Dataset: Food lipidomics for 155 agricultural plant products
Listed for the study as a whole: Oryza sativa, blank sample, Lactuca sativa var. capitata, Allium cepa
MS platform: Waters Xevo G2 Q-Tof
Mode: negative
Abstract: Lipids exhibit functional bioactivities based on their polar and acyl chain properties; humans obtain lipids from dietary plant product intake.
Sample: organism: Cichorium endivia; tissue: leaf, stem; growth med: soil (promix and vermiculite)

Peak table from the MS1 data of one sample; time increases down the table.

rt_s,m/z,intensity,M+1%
483,130.044,2.3e2,-
483,881.667,2.0e2,-
483,148.053,1.7e2,-
483,136.057,3.3e2,-
483,672.475,6.9e2,-
483,157.933,2.1e2,-
484,545.494,3.4e2,-
484,757.451,1.7e2,-
484,697.485,4.8e2,-
484,891.713,1.9e2,-
484,485.286,2.9e2,-
485,144.879,2.5e2,-
485,148.050,2.4e2,-
485,707.457,1.6e2,-
485,142.881,2.8e2,-
485,951.512,2.7e2,-
485,106.040,2.0e2,-
486,953.514,1.7e2,-
486,694.454,4.9e2,-
486,195.810,3.3e2,-
486,320.717,2.2e2,-
486,732.441,1.8e2,-
486,937.545,4.2e2,-
486,973.770,2.2e2,-
487,696.475,6.1e2,-
487,144.882,3.0e2,-
487,687.672,2.3e2,-
487,130.040,1.5e2,-
487,545.504,2.3e2,-
487,691.432,2.5e2,-
487,985.805,2.4e2,-
488,322.710,5.0e2,-
488,698.495,3.0e2,-
488,150.066,2.6e2,-
488,769.442,1.8e2,-
488,763.466,1.6e2,-
489,937.532,3.2e2,-
489,715.703,2.4e2,-
489,697.473,6.3e2,-
489,669.453,3.6e2,-
490,159.979,1.9e2,-
490,673.486,3.4e2,-
490,983.794,2.5e2,73
490,952.520,2.2e2,-
490,127.051,2.0e2,-
491,715.715,3.2e2,-
491,101.934,2.3e2,-
491,106.039,1.8e2,-
491,769.428,2.2e2,-
491,951.533,1.8e2,-
492,195.810,2.5e2,-
492,758.461,4.8e2,-
492,691.444,3.4e2,-
492,983.778,3.2e2,-
492,137.033,1.8e2,-
492,761.441,1.7e2,-
492,696.461,5.6e2,-
492,1448.986,1.6e2,-
493,199.810,2.2e2,-
493,142.882,2.7e2,-
493,1004.851,1.7e2,-
493,139.008,1.5e2,-
493,110.036,1.8e2,-
494,673.482,4.0e2,-
494,670.460,2.8e2,-
494,870.617,2.7e2,-
494,320.720,1.9e2,-
494,590.602,7.0e2,-
494,120.054,2.9e2,-
494,195.815,3.1e2,-
494,112.037,2.0e2,-
494,124.053,2.2e2,-
495,123.056,2.5e2,-
495,815.418,1.7e2,-
495,696.472,5.6e2,-
495,937.542,4.6e2,-
495,690.684,2.1e2,-
495,694.459,4.0e2,-
495,687.664,2.5e2,-
496,793.431,3.3e2,-
496,698.474,2.4e2,-
496,692.432,1.7e2,-
496,689.682,3.3e2,-
496,697.482,5.1e2,-
497,120.057,3.0e2,-
497,670.447,2.1e2,-
497,951.520,1.5e2,-
497,322.711,2.2e2,-
497,134.032,2.4e2,-
497,769.413,2.4e2,-
497,199.803,1.9e2,-
497,130.040,1.7e2,-
498,1019.825,2.4e2,-
498,699.490,2.1e2,-
498,735.474,1.5e2,-
498,691.448,2.0e2,-
498,182.838,1.8e2,-
498,106.040,1.6e2,-
499,870.617,2.9e2,-
499,688.673,1.9e2,-
